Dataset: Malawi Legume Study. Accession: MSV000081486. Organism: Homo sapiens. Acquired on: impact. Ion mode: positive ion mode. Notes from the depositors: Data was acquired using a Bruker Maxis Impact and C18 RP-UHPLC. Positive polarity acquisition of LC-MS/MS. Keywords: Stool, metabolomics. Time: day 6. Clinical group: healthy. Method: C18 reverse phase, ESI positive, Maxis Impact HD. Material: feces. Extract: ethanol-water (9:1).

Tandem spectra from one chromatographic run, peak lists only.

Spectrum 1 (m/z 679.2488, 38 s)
{116.0694, 0.055} {169.0476, 0.090} {337.1055, 0.761} {338.1074, 0.248} {365.1325, 1.000} {366.1355, 0.268} {378.9647, 0.068} {389.1121, 0.084} {401.7854, 0.094} {431.9675, 0.084} {436.3445, 0.077} {445.8716, 0.103} {469.4062, 0.103} {470.8042, 0.081} {531.0720, 0.087} {587.0025, 0.068} {599.9432, 0.094} {637.0404, 0.077}

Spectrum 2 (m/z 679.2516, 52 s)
{261.8230, 0.093} {290.9011, 0.070} {337.1070, 0.519} {338.1055, 0.090} {365.0995, 0.083} {365.1386, 1.000} {366.1179, 0.115} {366.1500, 0.103} {385.9004, 0.061} {410.9460, 0.070} {420.0650, 0.087} {449.0048, 0.093} {473.4044, 0.099} {487.9664, 0.112} {518.0693, 0.119} {567.8463, 0.070} {583.0942, 0.087} {597.4372, 0.074}

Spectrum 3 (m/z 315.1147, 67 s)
{105.0333, 0.180} {149.0591, 1.000} {150.0610, 0.125}

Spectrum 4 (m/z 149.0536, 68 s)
{95.0318, 0.118} {95.0486, 0.127} {105.0337, 1.000} {122.0234, 0.085} {132.0001, 0.151} {137.0286, 0.104} {138.0306, 0.151} {139.9776, 0.146} {142.0014, 0.108}

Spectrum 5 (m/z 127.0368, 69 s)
{84.9593, 0.127} {108.0160, 0.035} {108.0299, 0.040} {109.0261, 0.043} {120.9833, 0.038} {125.0160, 0.036} {127.0383, 1.000}

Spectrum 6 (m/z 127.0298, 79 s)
{81.0308, 0.220} {84.9607, 1.000} {102.9710, 0.265} {108.0440, 0.144} {114.0459, 0.250} {122.9780, 0.220}

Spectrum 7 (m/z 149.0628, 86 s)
{95.0474, 0.024} {105.0335, 0.284} {106.0296, 0.026} {126.9978, 0.033} {131.9987, 0.028} {149.0593, 1.000}

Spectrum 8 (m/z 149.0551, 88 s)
{77.0380, 0.017} {80.9945, 0.024} {83.9720, 0.016} {88.0116, 0.019} {95.0479, 0.012} {99.0017, 0.024} {105.0341, 0.198} {108.0562, 0.013} {122.0225, 0.019} {127.0218, 0.022} {128.0272, 0.018} {130.0879, 0.011} {132.0099, 0.031} {132.9624, 0.013} {149.0587, 1.000}

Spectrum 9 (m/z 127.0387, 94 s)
{81.0357, 0.052} {84.0457, 0.033} {84.9356, 0.049} {84.9602, 0.506} {94.0258, 0.052} {108.0439, 0.033} {120.9749, 0.039} {127.0380, 1.000}

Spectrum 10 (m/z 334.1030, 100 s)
{105.0292, 0.085} {124.0497, 0.036} {134.9910, 0.026} {149.0583, 1.000} {149.0981, 0.046} {150.0641, 0.228} {152.0749, 0.032} {154.9411, 0.031} {170.9930, 0.038} {179.0006, 0.031} {188.0047, 0.033} {225.0476, 0.027} {235.9350, 0.021} {245.0648, 0.022} {259.0172, 0.026} {271.9805, 0.030} {273.0951, 0.025} {287.1823, 0.025}

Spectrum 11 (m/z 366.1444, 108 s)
{154.9408, 0.618} {161.0342, 1.000} {161.1316, 0.647} {177.0523, 0.559} {202.0316, 0.618} {217.0197, 0.529} {217.8497, 0.853} {226.9153, 0.647} {262.9968, 0.853} {269.9627, 0.647} {271.0487, 0.559} {281.9749, 0.912} {288.9861, 0.941} {308.0193, 0.971} {336.9269, 0.559} {338.2056, 0.529} {349.2000, 0.588} {363.2449, 0.735}

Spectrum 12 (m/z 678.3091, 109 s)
{276.1378, 0.060} {333.1570, 0.091} {337.1086, 0.246} {338.1125, 0.131} {343.0180, 0.054} {365.1364, 1.000} {365.1731, 0.062} {366.1346, 0.048} {366.8721, 0.079} {368.1367, 0.068} {390.1700, 0.054} {397.0825, 0.048} {400.1425, 0.048} {528.2238, 0.056} {541.6539, 0.062} {549.8729, 0.062} {565.9767, 0.060} {668.7230, 0.058}

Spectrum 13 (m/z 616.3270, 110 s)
{227.9262, 0.321} {232.9215, 0.376} {243.9393, 0.562} {245.9381, 1.000} {246.9280, 0.309} {247.9329, 0.710} {248.9172, 0.340} {250.9122, 0.352} {289.9429, 0.302} {311.9580, 0.401} {331.9490, 0.525} {351.9573, 0.642} {393.9733, 0.444} {413.9766, 0.475} {455.9795, 0.469} {477.9749, 0.315} {540.0097, 0.463} {558.0064, 0.809}

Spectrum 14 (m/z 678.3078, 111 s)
{291.0197, 0.071} {323.3925, 0.086} {337.1050, 0.484} {338.0969, 0.101} {365.0935, 0.071} {365.1353, 1.000} {366.1419, 0.221} {374.0109, 0.103} {450.4408, 0.093} {465.1334, 0.071} {517.9922, 0.071} {521.3986, 0.076} {524.4888, 0.076} {560.8831, 0.084} {631.5580, 0.071} {632.5147, 0.081} {660.0980, 0.071} {666.2845, 0.076}

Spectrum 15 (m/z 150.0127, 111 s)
{88.0116, 0.075} {91.0522, 0.098} {105.0333, 1.000} {131.9997, 0.149} {132.1068, 0.275} {136.0191, 0.110} {136.9922, 0.098} {150.0108, 0.251}

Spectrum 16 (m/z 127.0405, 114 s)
{84.9569, 0.079} {85.0292, 0.099} {88.0244, 0.085} {102.9673, 0.073} {113.0353, 0.062} {127.0381, 1.000}

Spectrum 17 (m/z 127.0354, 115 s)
{75.0046, 0.077} {82.0668, 0.066} {84.9571, 0.279} {97.0282, 0.080} {102.9704, 0.127} {127.0378, 1.000}

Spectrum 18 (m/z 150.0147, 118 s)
{91.0551, 0.087} {98.9878, 0.156} {99.0030, 0.248} {105.0332, 1.000} {122.0180, 0.202} {128.0200, 0.087} {132.0020, 0.083} {138.0176, 0.124} {140.0058, 0.087} {140.0428, 0.230} {146.0274, 0.101} {150.0143, 0.381}

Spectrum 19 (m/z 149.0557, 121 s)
{88.0131, 0.156} {104.0086, 0.215} {105.0353, 1.000} {125.0003, 0.141} {128.0213, 0.200} {129.9159, 0.333} {132.0044, 0.178} {141.1625, 0.207}

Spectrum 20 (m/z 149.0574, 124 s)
{91.0512, 0.026} {104.0085, 0.021} {105.0343, 0.107} {130.0881, 0.019} {147.0348, 0.024} {149.0591, 1.000}

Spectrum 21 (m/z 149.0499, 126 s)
{95.0520, 0.134} {99.0013, 0.120} {105.0322, 1.000} {122.0195, 0.086} {130.0846, 0.120} {132.0039, 0.110}

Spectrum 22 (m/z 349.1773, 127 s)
{105.0326, 0.075} {119.0672, 0.059} {156.0344, 0.053} {163.0787, 0.088} {189.1135, 0.096} {191.9499, 0.075} {195.1628, 0.045} {204.0915, 0.059} {244.0754, 0.067} {251.0718, 0.045} {275.1544, 0.080} {279.9402, 0.080} {303.1992, 0.107} {305.1378, 0.102} {314.1084, 0.104} {333.0773, 0.086} {333.1995, 0.051} {349.1815, 1.000}

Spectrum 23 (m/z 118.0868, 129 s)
{98.0160, 0.053} {118.0857, 1.000}

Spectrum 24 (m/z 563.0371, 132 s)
{156.0051, 0.029} {168.1032, 0.031} {254.0631, 0.029} {271.0278, 0.108} {271.9676, 0.027} {273.0383, 0.061} {291.1178, 0.041} {292.8894, 0.027} {293.0143, 1.000} {294.0134, 0.104} {295.0131, 0.091} {311.0259, 0.151} {337.1075, 0.037} {344.9971, 0.043} {363.0033, 0.030} {365.0179, 0.029} {441.0262, 0.027} {461.7739, 0.027}

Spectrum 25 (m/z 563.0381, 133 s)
{116.0289, 0.024} {156.0090, 0.064} {166.0981, 0.020} {226.0299, 0.024} {271.0310, 0.121} {290.0077, 0.028} {292.9589, 0.044} {293.0129, 1.000} {294.0165, 0.125} {295.0092, 0.102} {311.0150, 0.055} {313.0184, 0.022} {344.9980, 0.026} {363.0084, 0.063} {365.0150, 0.020} {496.0850, 0.020}

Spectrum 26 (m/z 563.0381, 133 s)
{162.0560, 0.028} {178.9950, 0.033} {213.1008, 0.037} {215.0203, 0.051} {271.0298, 0.114} {271.9997, 0.041} {293.0136, 1.000} {293.9757, 0.033} {294.0196, 0.114} {295.0098, 0.092} {296.9262, 0.032} {297.1411, 0.032} {311.0278, 0.125} {314.9822, 0.035} {363.0100, 0.120} {383.1645, 0.031} {389.3791, 0.037} {433.9420, 0.029}

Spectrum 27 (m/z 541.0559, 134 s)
{108.0456, 0.146} {116.0272, 0.053} {129.0778, 0.051} {156.0112, 0.487} {156.0648, 0.049} {157.0169, 0.088} {158.0029, 0.052} {262.0344, 0.040} {270.9722, 0.040} {271.0328, 1.000} {272.0332, 0.147} {272.9893, 0.042} {273.0228, 0.092} {306.0274, 0.058} {312.0582, 0.045} {364.0118, 0.049} {394.0524, 0.043} {479.8543, 0.055}

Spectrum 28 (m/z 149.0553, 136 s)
{77.0374, 0.116} {95.0493, 0.111} {99.0026, 0.167} {102.0411, 0.083} {104.9542, 0.074} {105.0081, 0.157} {105.0319, 1.000} {122.0149, 0.088} {127.0034, 0.125}

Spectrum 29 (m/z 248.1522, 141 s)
{119.0515, 0.110} {121.0613, 0.068} {131.0016, 0.068} {147.0446, 0.065} {155.1157, 0.210} {181.0628, 0.074} {188.1010, 0.065} {195.0340, 0.058} {197.1474, 0.058} {204.1038, 0.097} {210.0664, 0.183} {211.1105, 0.052} {219.0196, 0.056} {225.0921, 0.548} {226.0951, 0.106} {229.2016, 0.153} {237.0594, 0.065} {248.1512, 1.000}

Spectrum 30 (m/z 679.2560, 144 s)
{149.0627, 0.076} {232.9809, 0.073} {332.9029, 0.081} {337.1056, 0.501} {352.0909, 0.084} {365.1353, 1.000} {366.1359, 0.300} {366.2160, 0.064} {397.9241, 0.106} {416.8699, 0.070} {422.0438, 0.076} {475.9677, 0.090} {504.1421, 0.087} {509.6067, 0.095} {542.5357, 0.073} {564.6753, 0.076} {624.1066, 0.067} {671.2921, 0.067}

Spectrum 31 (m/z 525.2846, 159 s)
{86.0947, 0.070} {120.0808, 0.107} {129.0735, 0.093} {197.0226, 0.101} {199.0768, 0.107} {225.0622, 0.072} {241.1149, 0.084} {261.0655, 0.093} {296.1213, 0.070} {318.1536, 0.078} {337.7935, 0.072} {341.9595, 0.072} {397.4419, 0.145} {435.0084, 0.099} {470.2230, 0.093} {480.9975, 0.104} {481.0352, 0.075} {525.2878, 1.000}

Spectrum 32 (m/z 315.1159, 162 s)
{105.0339, 0.137} {149.0594, 1.000} {150.0617, 0.124} {250.9462, 0.020} {313.1834, 0.021}

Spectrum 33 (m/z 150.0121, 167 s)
{84.9606, 0.164} {105.0325, 1.000} {109.0495, 0.184} {116.9912, 0.224} {119.0140, 0.204} {122.0157, 0.467} {126.9705, 0.112} {127.0058, 0.230} {132.9661, 0.204} {146.0277, 0.158} {150.0128, 0.638}

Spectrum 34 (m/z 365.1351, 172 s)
{84.0806, 0.053} {149.0302, 0.037} {219.0053, 0.041} {225.1264, 0.061} {230.9867, 0.053} {232.9493, 0.053} {240.9989, 0.061} {243.1013, 0.046} {250.0951, 0.033} {295.0508, 0.043} {296.1694, 0.038} {312.9958, 0.033} {317.1262, 0.034} {323.9557, 0.041} {346.0490, 0.035} {346.2111, 0.050} {356.9640, 0.046} {365.1348, 1.000}

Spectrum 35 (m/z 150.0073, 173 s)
{77.0282, 0.235} {99.0027, 0.235} {101.0063, 0.319} {104.0107, 0.336} {105.0081, 0.134} {105.0324, 1.000} {122.0184, 0.202} {132.0019, 0.176} {136.9955, 0.185} {137.0345, 0.294} {145.9828, 0.235}

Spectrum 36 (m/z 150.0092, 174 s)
{95.0527, 0.180} {105.0339, 1.000} {106.0361, 0.647} {111.0237, 0.287} {127.0650, 0.139} {128.0197, 0.180}

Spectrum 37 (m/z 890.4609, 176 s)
{165.1003, 0.059} {227.1029, 0.080} {276.1357, 0.077} {277.1437, 0.063} {333.1587, 0.080} {335.1667, 0.061} {337.1006, 0.049} {434.1975, 0.049} {435.2227, 0.059} {457.2650, 0.219} {471.0478, 0.051} {597.3145, 0.061} {618.7490, 0.047} {663.5796, 0.051} {728.5136, 0.049} {773.3776, 0.073} {837.3973, 0.049} {890.4640, 1.000}

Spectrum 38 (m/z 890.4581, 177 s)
{120.0807, 0.842} {165.1028, 0.307} {170.1163, 0.317} {199.1088, 1.000} {225.1229, 0.366} {227.0993, 0.872} {242.0818, 0.406} {276.1379, 0.347} {337.1077, 0.347} {340.1895, 0.376} {432.0439, 0.337} {434.2000, 0.664} {457.2652, 0.882} {660.3227, 0.297} {694.9963, 0.307} {699.8713, 0.376} {733.9771, 0.297} {812.3481, 0.376}

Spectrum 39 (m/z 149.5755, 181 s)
{77.0416, 0.177} {98.9698, 0.165} {105.0357, 1.000} {106.0375, 0.158} {116.0005, 0.139} {122.0211, 0.101} {127.0633, 0.165} {131.0404, 0.177} {137.0583, 0.158} {139.0139, 0.177} {145.0768, 0.329} {146.0228, 0.171}

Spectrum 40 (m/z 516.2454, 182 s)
{201.1132, 0.231} {260.0880, 0.071} {260.1281, 1.000} {261.1276, 0.125} {327.8221, 0.073} {337.1052, 0.233} {338.1044, 0.094} {342.9944, 0.075} {384.2040, 0.082} {385.2118, 0.071} {392.1736, 0.490} {393.1760, 0.115} {394.1827, 0.080} {406.9938, 0.089} {421.1752, 0.080} {449.4608, 0.122} {461.7399, 0.120} {516.2459, 0.882}

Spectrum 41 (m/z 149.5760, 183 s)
{79.0536, 0.225} {98.9755, 0.155} {105.0336, 1.000} {106.0340, 0.442} {108.0376, 0.171} {128.1496, 0.333} {132.0056, 0.132} {137.0314, 0.217} {140.9526, 0.240} {144.9867, 0.256}

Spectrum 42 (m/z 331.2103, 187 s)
{99.0433, 0.027} {105.0323, 0.034} {144.9898, 0.029} {149.0593, 1.000} {150.0621, 0.138} {151.0631, 0.023} {165.0058, 0.031} {169.1013, 0.028} {176.1085, 0.023} {202.1020, 0.024} {218.1121, 0.027} {232.0308, 0.033} {239.9594, 0.030} {244.9417, 0.024} {245.9558, 0.023} {329.1638, 0.034} {329.1969, 0.112} {331.2081, 0.646}

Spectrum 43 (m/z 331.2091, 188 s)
{89.0617, 0.020} {105.0284, 0.034} {148.8079, 0.038} {149.0592, 1.000} {150.0627, 0.125} {258.1024, 0.036} {263.0213, 0.022} {275.9971, 0.024} {318.9960, 0.024} {329.1914, 0.079} {331.2106, 0.839}

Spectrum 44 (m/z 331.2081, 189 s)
{75.0444, 0.023} {80.9492, 0.020} {105.0338, 0.046} {149.0601, 0.920} {150.0614, 0.038} {159.0085, 0.020} {161.0172, 0.027} {232.9193, 0.020} {259.1446, 0.019} {263.0597, 0.020} {272.9623, 0.020} {274.7445, 0.022} {301.1308, 0.027} {307.1092, 0.024} {325.0185, 0.020} {329.1960, 0.122} {331.2089, 1.000}

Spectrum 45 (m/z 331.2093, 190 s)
{105.0338, 0.031} {149.0586, 0.710} {150.0640, 0.058} {168.9866, 0.019} {219.0396, 0.020} {240.9193, 0.017} {243.0254, 0.022} {251.9703, 0.019} {253.1866, 0.021} {263.0976, 0.016} {264.0983, 0.017} {266.8551, 0.027} {268.9816, 0.020} {307.2989, 0.021} {310.1895, 0.019} {313.1461, 0.016} {329.1931, 0.112} {331.2095, 1.000}

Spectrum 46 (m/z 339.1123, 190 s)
{337.1055, 1.000} {339.1121, 0.102}

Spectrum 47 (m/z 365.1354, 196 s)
{130.0665, 0.034} {158.9523, 0.034} {180.9940, 0.039} {193.1355, 0.036} {201.0145, 0.039} {243.0872, 0.056} {269.8470, 0.040} {271.0381, 0.046} {286.1192, 0.040} {293.1840, 0.036} {304.0310, 0.043} {327.0979, 0.064} {332.8651, 0.037} {336.0217, 0.039} {347.2185, 0.039} {356.8541, 0.036} {363.1751, 0.062} {365.1311, 1.000}

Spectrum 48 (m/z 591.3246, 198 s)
{96.1102, 0.098} {193.0272, 0.111} {225.1392, 0.102} {233.9060, 0.095} {256.1295, 0.108} {292.0824, 0.105} {337.1023, 0.156} {341.6653, 0.098} {343.1624, 1.000} {344.1667, 0.289} {345.8812, 0.130} {385.0238, 0.095} {452.0086, 0.108} {456.7182, 0.127} {467.2353, 0.175} {486.9868, 0.105} {511.7406, 0.095} {591.3234, 0.394}

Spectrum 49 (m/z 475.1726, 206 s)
{142.0293, 0.071} {172.0204, 0.051} {187.0056, 0.057} {215.0176, 0.061} {217.1377, 0.062} {240.1267, 0.074} {299.1379, 1.000} {300.1399, 0.054} {372.0193, 0.067} {389.0836, 0.062} {402.1709, 0.056} {413.3101, 0.062} {426.2429, 0.057} {436.8686, 0.062} {444.8706, 0.066} {449.0121, 0.051} {456.2402, 0.052} {475.1709, 0.492}

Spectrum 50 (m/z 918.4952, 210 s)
{209.0910, 0.127} {214.0857, 0.164} {227.1050, 0.137} {259.2014, 0.164} {276.1064, 0.113} {340.1895, 0.123} {413.2372, 0.106} {470.9474, 0.120} {480.2330, 0.123} {485.3041, 0.253} {586.3331, 0.110} {627.3812, 0.140} {642.2886, 0.116} {644.3330, 0.116} {732.5574, 0.110} {745.5106, 0.113} {900.5145, 0.130} {918.4900, 1.000}

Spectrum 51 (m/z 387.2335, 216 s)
{120.9218, 0.104} {123.1175, 0.076} {159.1163, 0.183} {163.1469, 0.079} {168.0844, 0.104} {201.0390, 0.094} {209.0883, 0.094} {217.1224, 0.088} {261.0355, 0.101} {273.1234, 0.082} {283.1242, 0.082} {303.2014, 0.076} {318.8567, 0.079} {320.9062, 0.085} {335.1825, 0.085} {343.2070, 0.076} {356.1500, 0.098} {387.2329, 1.000}

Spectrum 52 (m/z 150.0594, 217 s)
{104.0090, 0.185} {105.0303, 1.000} {107.0492, 0.192} {131.0269, 0.199} {132.0049, 0.377} {133.0402, 0.130}

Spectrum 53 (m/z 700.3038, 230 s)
{126.0534, 0.057} {215.0262, 0.061} {222.9787, 0.059} {338.1086, 0.051} {401.1703, 0.053} {407.0553, 0.091} {449.6609, 0.055} {520.2376, 0.198} {521.2441, 0.130} {528.1779, 0.053} {532.2715, 0.057} {538.2556, 0.697} {539.2555, 0.211} {540.2794, 0.051} {556.2530, 0.053} {557.2681, 0.063} {629.5938, 0.065} {700.3050, 1.000}

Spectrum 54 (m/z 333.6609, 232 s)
{105.0182, 0.031} {105.0333, 0.099} {124.0746, 0.090} {149.0603, 1.000} {149.9969, 0.034} {150.0612, 0.118} {158.9955, 0.033} {191.0830, 0.035} {206.1488, 0.055} {225.0023, 0.066} {248.1262, 0.035} {254.0680, 0.033} {271.1267, 0.049} {286.9388, 0.033} {295.0965, 0.043} {310.1433, 0.043} {324.1374, 0.034} {327.1337, 0.043}

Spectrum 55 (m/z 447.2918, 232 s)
{173.0792, 0.108} {177.0191, 0.074} {188.8655, 0.071} {197.1109, 0.082} {225.9960, 0.068} {245.9408, 0.071} {247.0362, 0.091} {251.1114, 0.077} {257.1622, 0.077} {274.9277, 0.068} {305.0970, 0.074} {334.7285, 0.114} {387.4613, 0.062} {404.1226, 0.062} {413.0834, 0.062} {417.1363, 0.085} {444.3436, 0.082} {447.2887, 1.000}

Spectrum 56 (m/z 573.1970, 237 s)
{124.0739, 0.196} {129.1024, 0.165} {134.0833, 0.084} {177.1243, 0.090} {180.1015, 1.000} {181.0418, 0.090} {181.1033, 0.120} {195.0430, 0.120} {273.1238, 0.140} {274.9485, 0.087} {303.1721, 0.734} {304.1718, 0.174} {311.3880, 0.095} {329.0280, 0.081} {357.2688, 0.104} {413.0489, 0.090} {422.0386, 0.081} {451.2292, 0.081}

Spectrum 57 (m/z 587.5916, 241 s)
{89.0598, 0.049} {124.0790, 0.059} {133.0856, 0.063} {134.0884, 0.068} {155.0931, 0.038} {164.0710, 0.050} {177.1127, 0.074} {211.1242, 0.036} {237.1315, 0.041} {269.1296, 0.042} {343.0996, 0.038} {343.1648, 1.000} {344.1685, 0.254} {346.1892, 0.035} {462.1971, 0.036} {464.2227, 0.090} {466.2312, 0.055} {467.2468, 0.088}

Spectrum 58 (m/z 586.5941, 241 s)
{89.0598, 0.284} {99.9323, 0.058} {133.0869, 0.261} {134.1028, 0.073} {157.1004, 0.093} {168.1041, 0.086} {177.1126, 0.098} {221.1440, 0.098} {236.1311, 0.060} {243.1602, 0.058} {307.8471, 0.067} {333.1830, 0.069} {343.1625, 1.000} {344.1616, 0.086} {344.2002, 0.067} {448.1114, 0.058} {465.2319, 0.116} {583.3247, 0.061}

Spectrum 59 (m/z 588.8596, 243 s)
{80.0534, 0.065} {89.0596, 0.106} {133.0863, 0.085} {177.1139, 0.161} {197.0185, 0.027} {211.1185, 0.035} {212.1284, 0.038} {333.1880, 0.045} {342.7137, 0.032} {343.1660, 1.000} {344.1696, 0.152} {462.2113, 0.029} {464.2218, 0.081} {465.2332, 0.058} {466.2418, 0.049} {467.2343, 0.081} {564.0128, 0.035} {587.2874, 0.067}

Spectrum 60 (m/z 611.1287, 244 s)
{80.0554, 0.518} {87.0459, 0.129} {89.0593, 0.776} {90.0654, 0.105} {102.0683, 0.237} {117.0867, 0.103} {124.0828, 0.313} {133.0856, 1.000} {155.0982, 0.230} {166.0911, 0.127} {177.1120, 0.570} {190.1249, 0.118} {199.1239, 0.346} {212.1440, 0.121} {221.1355, 0.241} {243.1490, 0.252} {283.1714, 0.105} {287.6819, 0.107}

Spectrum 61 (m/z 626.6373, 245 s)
{89.0597, 0.127} {117.0910, 0.097} {124.0777, 0.140} {133.0838, 0.178} {155.0994, 0.075} {177.1114, 0.168} {202.0935, 0.056} {228.9797, 0.058} {266.1690, 0.076} {401.1415, 0.073} {476.9975, 0.092} {485.9292, 0.056} {501.0201, 0.056} {541.0131, 0.058} {611.3238, 0.058} {623.0269, 1.000} {624.0358, 0.184} {625.0316, 0.078}

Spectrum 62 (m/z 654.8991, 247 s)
{88.0488, 0.033} {89.0588, 0.097} {117.0918, 0.033} {124.0797, 0.052} {133.0858, 0.175} {146.0951, 0.037} {155.1041, 0.053} {164.1033, 0.037} {166.0898, 0.048} {177.1135, 0.080} {188.1059, 0.050} {199.1317, 0.052} {265.1421, 0.046} {316.2350, 0.035} {337.1047, 1.000} {338.1085, 0.337} {339.1031, 0.086} {357.7173, 0.040}

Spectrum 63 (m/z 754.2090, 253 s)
{80.0549, 0.245} {87.0463, 0.262} {89.0586, 0.855} {102.0675, 0.393} {113.0596, 0.210} {124.0816, 0.220} {133.0870, 1.000} {155.1030, 0.320} {177.1129, 0.488} {199.1262, 0.193} {221.1391, 0.200} {243.1486, 0.115} {265.1608, 0.107} {279.8603, 0.135} {287.1437, 0.115} {287.1756, 0.177} {353.2117, 0.162} {750.4581, 0.115}

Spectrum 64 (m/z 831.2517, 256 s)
{89.0587, 0.920} {102.0676, 0.112} {124.0810, 0.220} {131.0711, 0.116} {133.0855, 1.000} {134.0872, 0.224} {155.0950, 0.158} {166.0904, 0.160} {177.1114, 0.699} {178.1188, 0.154} {190.1196, 0.168} {199.1241, 0.302} {221.1378, 0.305} {243.1495, 0.329} {265.1684, 0.144} {397.2367, 0.156} {441.2693, 0.172} {652.7898, 0.116}

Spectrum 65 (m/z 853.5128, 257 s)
{87.0416, 0.117} {89.0595, 0.361} {90.0624, 0.090} {102.0677, 0.154} {133.0848, 1.000} {146.0926, 0.144} {155.0978, 0.155} {166.0866, 0.115} {168.1054, 0.114} {175.0917, 0.078} {177.1117, 0.530} {199.1168, 0.156} {221.1372, 0.419} {243.1511, 0.130} {263.1450, 0.080} {265.1645, 0.079} {287.1763, 0.080} {850.9956, 0.087}

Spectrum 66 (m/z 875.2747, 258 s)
{87.0440, 0.394} {89.0583, 0.781} {102.0692, 0.337} {124.0782, 0.361} {133.0843, 1.000} {144.0827, 0.166} {146.0928, 0.213} {166.0835, 0.180} {177.1093, 0.870} {178.1159, 0.240} {188.0989, 0.186} {199.1198, 0.166} {221.1382, 0.515} {265.1617, 0.450} {441.2706, 0.213} {573.3459, 0.186} {871.7715, 0.163} {873.2499, 0.266}

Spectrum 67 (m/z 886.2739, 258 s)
{87.0404, 0.090} {89.0581, 0.435} {113.0579, 0.089} {117.0880, 0.129} {133.0862, 1.000} {134.0888, 0.082} {155.1001, 0.119} {177.1125, 0.590} {212.1298, 0.090} {221.1344, 0.247} {234.1429, 0.080} {265.1642, 0.156} {287.1734, 0.130} {294.1837, 0.082} {847.9781, 0.082} {883.5099, 0.090} {883.7701, 0.095} {884.5290, 0.094}

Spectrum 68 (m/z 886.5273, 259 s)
{87.0439, 0.338} {89.0583, 0.909} {117.0879, 0.287} {124.0811, 0.189} {131.0713, 0.180} {133.0838, 0.571} {134.0882, 0.268} {155.0998, 0.309} {177.1106, 1.000} {199.1238, 0.489} {210.1160, 0.303} {212.1290, 0.281} {221.1352, 0.322} {265.1627, 0.410} {309.1897, 0.183} {883.5393, 0.192} {884.5366, 0.249} {885.0031, 0.237}

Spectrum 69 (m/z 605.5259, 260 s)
{80.0531, 0.172} {87.0423, 0.165} {89.0577, 0.771} {102.0660, 0.337} {117.0900, 0.094} {124.0781, 0.440} {133.0832, 1.000} {144.0738, 0.108} {146.0908, 0.317} {155.0961, 0.209} {166.0854, 0.106} {168.1042, 0.192} {177.1087, 0.594} {190.1168, 0.094} {199.1217, 0.231} {221.1342, 0.276} {243.1467, 0.126} {265.1593, 0.105}

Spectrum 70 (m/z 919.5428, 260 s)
{87.0418, 0.365} {89.0567, 0.355} {102.0639, 0.283} {117.0907, 0.145} {124.0789, 0.151} {133.0819, 1.000} {166.0902, 0.145} {168.0399, 0.126} {177.1088, 0.705} {221.1336, 0.271} {265.1619, 0.186} {271.1371, 0.138} {299.1351, 0.248} {310.1818, 0.186} {441.2545, 0.132} {909.0245, 0.192} {916.1172, 0.154} {918.0137, 0.170}

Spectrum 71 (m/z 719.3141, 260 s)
{80.0521, 0.114} {87.0419, 0.134} {89.0567, 0.637} {102.0657, 0.299} {124.0801, 0.266} {133.0829, 1.000} {134.0861, 0.127} {144.0738, 0.128} {146.0910, 0.153} {155.0969, 0.207} {168.1064, 0.211} {175.0936, 0.094} {177.1082, 0.548} {188.1009, 0.119} {199.1214, 0.202} {221.1357, 0.232} {239.1443, 0.118} {299.1309, 0.361}

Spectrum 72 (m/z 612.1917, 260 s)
{80.0522, 0.186} {87.0412, 0.215} {89.0568, 0.871} {102.0649, 0.403} {124.0769, 0.543} {133.0821, 1.000} {144.0729, 0.090} {146.0895, 0.397} {155.0944, 0.280} {168.1021, 0.247} {177.1075, 0.754} {188.0975, 0.110} {190.1155, 0.108} {199.1190, 0.188} {210.1115, 0.105} {221.1329, 0.329} {243.1447, 0.127} {265.1550, 0.123}

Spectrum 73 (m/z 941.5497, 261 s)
{87.0398, 0.125} {89.0567, 1.000} {102.0605, 0.121} {117.0871, 0.171} {124.0794, 0.210} {133.0827, 0.944} {146.0764, 0.121} {177.1072, 0.446} {203.1095, 0.134} {221.1368, 0.128} {234.1437, 0.131} {243.1444, 0.200} {265.1597, 0.167} {328.1465, 0.239} {557.3251, 0.128} {939.2955, 0.210} {939.7725, 0.193} {941.5492, 0.131}

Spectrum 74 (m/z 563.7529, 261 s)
{80.0520, 0.221} {87.0411, 0.214} {89.0572, 1.000} {102.0634, 0.222} {124.0774, 0.620} {133.0830, 0.984} {144.0734, 0.377} {146.0911, 0.357} {155.0990, 0.199} {166.0881, 0.368} {177.1084, 0.623} {188.0978, 0.352} {210.1123, 0.311} {221.1328, 0.296} {232.1233, 0.253} {254.1367, 0.214} {265.1490, 0.124} {309.1617, 0.131}
